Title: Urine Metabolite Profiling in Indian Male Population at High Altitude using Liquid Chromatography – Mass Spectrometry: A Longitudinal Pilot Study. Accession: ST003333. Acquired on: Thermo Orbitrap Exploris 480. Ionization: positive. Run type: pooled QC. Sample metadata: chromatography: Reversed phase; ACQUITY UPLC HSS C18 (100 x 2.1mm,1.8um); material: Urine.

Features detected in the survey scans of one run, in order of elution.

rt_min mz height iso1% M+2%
1.68 262.0921 3.2e6 - -
1.68 619.1483 2.3e6 - -
1.68 201.0217 2.3e6 - -
1.69 151.0614 2.0e7 8 -
1.69 156.1131 1.2e7 9 -
1.69 250.0744 6.6e6 10 -
1.69 230.1135 6.3e6 11 -
1.69 270.0972 3.2e6 - -
1.69 200.1030 2.7e6 - -
1.69 105.0367 2.4e6 - -
1.71 160.0968 1.6e7 10 -
1.71 283.1401 6.6e6 14 -
1.71 175.1208 5.2e6 - -
1.71 142.0863 3.8e6 - -
1.72 168.0631 1.1e7 7 -
1.72 104.0706 9.6e6 - -
1.74 128.0706 2.0e7 7 -
1.74 332.0912 5.4e6 - -
1.74 166.0975 5.4e6 - -
1.74 168.0880 4.5e6 - -
1.74 170.0812 4.3e6 - -
1.74 502.1556 4.1e6 25 -
1.74 375.2240 4.1e6 19 -
1.74 582.1122 3.9e6 23 -
1.74 384.1880 2.7e6 - -
1.74 316.1140 2.6e6 - -
1.76 343.0637 7.5e6 15 -
1.76 112.0756 5.8e6 - -
1.76 149.0267 4.2e6 - -
1.76 140.0819 2.8e6 - -
1.76 359.0376 2.6e6 - -
1.76 148.0468 2.6e6 - -
1.76 277.1329 2.4e6 - -
1.76 111.0917 2.3e6 - -
1.77 321.0817 2.1e7 - -
1.77 145.0495 2.1e7 7 31
1.77 175.1077 1.1e7 - -
1.77 210.0762 8.0e6 15 -
1.77 157.0971 7.7e6 - -
1.77 484.1485 5.4e6 23 -
